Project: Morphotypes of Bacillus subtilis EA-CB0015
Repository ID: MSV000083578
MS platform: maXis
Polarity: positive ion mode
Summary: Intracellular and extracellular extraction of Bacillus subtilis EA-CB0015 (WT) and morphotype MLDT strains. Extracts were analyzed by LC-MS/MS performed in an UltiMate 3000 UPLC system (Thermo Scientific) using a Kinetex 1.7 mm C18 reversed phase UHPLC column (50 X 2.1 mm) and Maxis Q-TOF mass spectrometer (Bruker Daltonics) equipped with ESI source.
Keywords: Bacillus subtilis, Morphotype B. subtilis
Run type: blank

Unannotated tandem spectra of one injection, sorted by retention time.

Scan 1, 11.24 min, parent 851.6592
851.6588,100  310.2816,1  309.2759,1  284.2661,1  283.2653,1

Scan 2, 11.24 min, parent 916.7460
916.7446,4  311.2885,4  310.2821,22  309.2782,100

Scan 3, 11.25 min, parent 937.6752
937.6741,100  905.1646,1  871.6725,1  705.5978,1  607.3718,1  484.1110,1  447.2761,1  369.1641,1  353.0234,1  337.3138,2  333.1676,1  329.1410,1  323.0617,1  310.2881,1  309.2737,3  307.2679,3  301.9915,1  300.1490,1  285.0056,1  284.2715,1  283.2612,5  280.1652,1  261.2048,1  247.1152,1  195.0523,1  178.1012,1  111.0796,1

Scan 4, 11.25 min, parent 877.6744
877.6749,100  311.2811,1  310.2827,2  309.2786,2  283.2643,1

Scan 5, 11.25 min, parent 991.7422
991.7385,100  990.2117,3  924.7115,8  923.7189,8  922.6972,24  922.6054,3  921.7025,78  853.6908,4  685.4630,4  650.4008,3  644.5263,3  588.7834,3  587.5572,3  567.1921,3  461.3677,3  441.2268,3  439.1974,3  425.1726,3  409.1137,3  393.1628,3  372.9991,3  355.0545,3  348.1953,4  338.3159,6  337.3076,8  336.9855,3  310.2768,4  310.0006,3  309.2737,13  308.2625,12  307.2660,5  305.9689,3  297.1333,3  158.9613,3  149.1216,3  148.1188,4

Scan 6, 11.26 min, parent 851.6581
851.6581,100  310.2806,1  309.2799,1  284.2664,1  283.2642,1

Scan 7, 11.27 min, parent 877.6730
877.6735,100  310.2811,2  309.2783,2

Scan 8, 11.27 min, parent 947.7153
947.7159,100  945.7317,4  945.6500,1  945.1901,1  944.8223,1  944.7830,1  944.7110,1  943.7288,1  879.7203,1  879.6776,1  878.6857,3  877.6638,4  689.4798,1  382.3423,1  339.3102,1  338.3151,3  337.3107,3  335.2927,1  311.2857,1  310.2839,2  309.2776,6  308.2652,3  307.2610,4  226.9568,1  151.0390,1

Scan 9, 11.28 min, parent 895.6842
895.6795,100  893.7803,2  893.6564,73  893.5345,4  422.2182,1  359.1539,2  311.2821,3  310.2756,4  309.2736,6  285.2729,2  285.0365,2  284.2607,2  230.0841,2  226.9538,2  158.9694,5  117.9591,2

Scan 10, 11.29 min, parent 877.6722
877.6727,100  310.2807,1  309.2784,2

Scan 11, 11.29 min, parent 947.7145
947.7142,100  945.7379,6  944.7664,1  879.6912,1  879.6416,1  878.6819,4  877.6774,6  689.5042,1  647.4839,1  339.3093,1  338.3106,3  337.3090,3  310.2761,1  309.2785,3  308.2640,2  307.2608,2  226.9482,1  158.9651,1

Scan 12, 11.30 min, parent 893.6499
893.6526,100  891.6624,1  797.4293,1  693.5607,1  643.5146,1  586.9819,1  575.3452,1  525.1880,1  509.3381,1  477.9532,1  467.9349,1  425.2382,1  379.1752,1  353.3144,1  326.0975,1  321.0337,1  310.2852,1  309.2744,5  284.2676,1  283.2722,3  281.2485,2  273.0265,1  269.0066,1  257.0840,1  240.0027,1  237.1116,1  226.9505,4  201.0204,1  193.0146,1  163.0769,1  158.9677,2  151.0745,1  137.1306,1  132.9868,1  123.0781,1  110.0345,1

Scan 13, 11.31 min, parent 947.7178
947.7197,100  945.7508,8  944.7550,1  943.7302,1  880.6888,1  879.6927,3  878.6722,10  878.5566,1  878.4692,1  877.6882,16  877.6046,1  877.5410,1  689.5008,1  689.4616,1  649.4895,1  638.4760,1  616.4865,1  500.9676,1  451.3601,1  353.2310,1  339.3080,1  338.3092,2  337.3101,4  329.0516,1  310.2789,1  309.2762,4  308.2607,2  307.2620,4  269.0255,1  258.9699,1  255.0656,1  163.0820,1  162.0558,1  158.9690,2  133.0237,1  123.1173,1

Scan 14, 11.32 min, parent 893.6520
893.6512,100  891.6501,1  891.5850,1  849.4039,1  827.0081,1  777.3188,1  614.3538,1  587.5625,1  553.3941,1  553.3223,1  483.2741,1  479.2440,1  418.9842,1  383.2641,1  377.2177,1  335.9951,1  311.9238,1  309.2784,5  284.2756,1  283.2603,7  277.1434,1  253.1030,1  251.0846,1  226.9519,1  207.0882,1  198.9502,1  167.0339,1  161.0292,1  142.9479,1

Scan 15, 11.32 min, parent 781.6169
781.6166,100  706.4754,1  646.5405,1  644.5372,1  643.5347,6  557.3376,1  543.0198,1  524.9915,1  451.2348,1  425.1780,1  403.2191,1  393.1804,1  391.1801,1  362.9908,1  353.1901,2  333.2360,1  311.1210,1  307.2543,1  284.2659,2  283.1703,1  281.1083,2  259.1213,2  259.0894,1  255.2406,1  245.1057,1  243.2170,2  237.1043,1  223.0848,1  217.0775,1  209.0841,1  193.0904,1  161.0147,1  158.9611,1  148.9601,1  147.1231,1  132.9869,1

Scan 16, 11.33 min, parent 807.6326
807.6323,100  805.6264,1  309.2819,1  283.2664,1

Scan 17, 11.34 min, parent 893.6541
893.6516,100  891.6276,4  848.4877,2  823.5373,2  609.3798,3  593.5325,2  559.4763,2  553.3619,2  502.0506,2  479.1862,2  477.9525,2  431.2751,2  409.2170,4  362.9208,2  347.0703,2  337.3164,3  335.1330,2  311.2824,2  309.2793,4  309.1305,3  305.2507,2  298.9803,2  283.2641,8  239.0994,2  226.9534,3  193.0794,3  191.1505,2  187.0019,2  179.1156,2  178.1262,2  158.9649,4  152.1003,2  147.0028,2  142.9479,5  135.1089,2  125.0591,2

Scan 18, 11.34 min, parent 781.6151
781.6176,100  777.5469,5  644.5211,13  643.5154,13  593.1796,5  500.9070,5  487.1407,7  403.2301,5  395.1702,4  381.2018,4  370.0551,5  362.2993,6  359.1072,5  346.0734,5  327.1430,7  309.2555,8  305.1352,4  303.1899,5  299.1544,4  295.0844,5  290.1418,5  284.2788,6  283.2644,9  277.2119,4  238.1170,5  232.0896,5  221.0763,4  204.0602,4  203.9961,5  178.9249,6  176.0626,5  166.0638,5  162.0455,7  158.9654,5  158.0142,6

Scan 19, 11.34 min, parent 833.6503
833.6498,100  831.6227,1  831.5485,1  831.5148,1  767.4751,1  693.5601,1  417.3152,1  329.2388,1  311.2763,1  310.2896,1  309.2773,3  301.1219,1  295.1183,1  247.0651,1  247.0122,1  245.1129,1  241.0358,1  226.9480,1  219.0605,1  184.8775,1  180.9044,1  104.9961,1

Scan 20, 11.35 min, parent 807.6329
807.6334,100  283.2640,1

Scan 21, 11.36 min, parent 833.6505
833.6499,100  310.2842,1  309.2765,1

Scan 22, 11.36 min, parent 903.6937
903.6917,100  901.7172,1  835.6791,1  833.6601,1  423.2262,1  338.3147,1  337.3097,2  309.2769,3  308.2582,1  307.2702,2  264.2366,1  237.1132,1  156.9869,1

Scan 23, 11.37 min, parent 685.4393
685.4333,100  617.4994,8  533.3199,5  497.2569,5  438.2108,6  421.2321,6  416.3391,6  389.2046,6  377.2294,7  344.9353,6  344.2181,7  315.1933,5  314.1917,6  313.0716,7  309.1785,7  285.1269,5  265.1143,5  263.1196,5  251.1246,8  226.9559,8  197.0862,5  194.0479,8  179.0661,9  165.1614,7  158.9668,6

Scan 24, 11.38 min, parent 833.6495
833.6488,100  309.2791,1

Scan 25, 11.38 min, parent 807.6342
807.6324,100  428.9840,1  309.2774,1  283.2638,1  226.9520,1

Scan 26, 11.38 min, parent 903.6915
903.6940,100  845.5302,1  836.6765,1  834.6747,1  833.6597,2  818.2266,1  515.2532,1  369.0566,1  365.2398,1  361.1238,1  338.3118,1  337.4102,1  337.3081,3  335.2713,1  310.2884,1  309.2797,2  308.2702,1  307.2556,2  271.1085,1  231.0578,1  209.1575,1  202.0443,1  143.0459,1

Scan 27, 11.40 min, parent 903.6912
903.6899,100  901.7034,1  900.7469,1  834.6517,1  833.6431,3  687.4080,1  537.2460,1  524.2718,1  492.3962,1  473.2222,1  435.1987,1  430.9175,1  429.0323,1  412.0792,1  338.3118,3  337.3115,1  336.1792,1  333.1509,1  331.0624,1  319.1837,1  312.0414,1  310.2793,1  309.2843,2  309.2538,1  308.2651,2  307.2612,2  281.2520,1  263.1230,1  241.0483,1  241.0007,1  226.9511,1  197.0749,1  192.0652,1  176.0539,1  158.9632,1  109.1013,1

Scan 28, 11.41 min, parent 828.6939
311.2866,3  310.2808,22  309.2779,100

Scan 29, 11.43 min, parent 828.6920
311.2892,4  310.2800,23  309.2775,100

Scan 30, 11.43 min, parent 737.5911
737.5921,100  735.4434,5  613.5637,4  603.0848,5  589.6220,5  587.5403,5  566.3668,5  519.2377,5  497.2588,4  469.2190,5  431.0078,4  405.2301,4  384.1412,5  367.1345,6  327.1400,4  309.2803,13  307.2270,6  294.9486,4  260.0669,5  247.0582,4  243.0538,6  233.0372,4  195.0983,9  191.0803,6  190.9867,5  181.0820,4  168.0023,5  147.0549,4  132.9874,5

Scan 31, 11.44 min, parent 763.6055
763.6066,100  761.5852,2  761.4775,2  747.5081,1  694.5993,3  693.5509,3  692.5048,1  628.9801,1  587.5366,1  559.5179,1  505.3367,2  483.1985,1  472.9524,1  450.3611,1  403.0730,1  371.2109,1  367.2493,1  331.1744,1  309.2751,2  301.1372,2  296.9873,1  291.2059,1  284.2625,1  277.2271,1  253.1359,1  251.1274,2  238.1088,1  211.1028,1  198.9724,1  197.0834,1  191.0337,2  175.0353,1  158.9681,1  135.1174,1  123.1197,1  101.0708,2

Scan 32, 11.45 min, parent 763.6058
763.6053,100  761.5963,3  761.4821,1  760.6346,1  696.4609,1  694.5726,1  693.5679,2  692.5693,1  691.5425,1  627.6340,1  503.1257,1  474.4333,1  441.3223,1  439.2185,1  437.0278,1  406.2302,1  393.2041,1  357.1622,1  347.9951,1  343.1667,1  329.1609,1  321.1323,1  291.1567,1  284.9715,1  283.2624,1  279.1140,1  274.0967,1  271.1839,1  250.9854,1  226.9450,1  207.1013,1  203.0241,1  198.9874,1  198.9601,1  175.0419,1  101.0710,1

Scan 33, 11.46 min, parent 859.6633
859.6635,100  857.6344,1  857.2250,1  807.9918,1  691.5501,1  639.5372,1  613.5620,1  588.5657,1  587.5446,3  587.4957,1  512.2067,1  488.3206,1  471.1859,1  458.2534,1  457.2085,1  431.2691,1  354.0632,1  343.2247,1  309.2852,2  308.2954,1  307.2641,1  298.0358,1  283.2663,1  276.0892,1  271.0652,1  264.9781,1  257.2623,1  256.9964,1  237.0769,1  229.0517,1  226.9514,1  217.0363,1  197.0851,1  159.0374,1  158.9652,3  122.1035,1

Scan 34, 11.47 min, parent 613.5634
613.5642,100  611.4546,1  611.4072,1  341.1836,1  327.3311,1  311.3185,2  310.3131,3  310.2639,1  309.3121,1  300.3094,1  299.3046,1  283.2781,2  282.2768,6  282.1831,1  281.2966,2  207.0972,1  176.0691,1  123.0407,1

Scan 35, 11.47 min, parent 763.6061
763.6061,100  761.4816,1  693.5797,1  692.5429,1  692.3716,1  691.5593,1  691.5269,1  691.4799,1  613.5729,1  588.5458,1  587.5572,1  522.3500,1  433.3418,1  409.2099,1  309.2811,1  296.9937,1  284.2647,1  281.1335,1  265.1042,1  226.9516,1  184.9821,1  132.1053,1  101.0684,1  95.0873,1

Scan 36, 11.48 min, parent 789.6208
789.6226,100  787.5282,2  588.5544,1  587.5446,2  226.9524,1  158.9657,1

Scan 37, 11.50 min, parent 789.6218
789.6216,100  588.5568,1  587.5496,2  310.2813,1  309.2771,1  158.9660,1

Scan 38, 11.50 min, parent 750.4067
713.3895,3  712.3837,17  711.3814,51  710.3856,48  709.3801,100  693.3514,3  613.5633,4

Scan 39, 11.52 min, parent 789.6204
789.6202,100  709.3734,1  588.5560,1  587.5471,2

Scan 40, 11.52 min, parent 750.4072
713.3920,2  712.3814,17  711.3804,52  710.3839,48  709.3797,100  693.3475,2
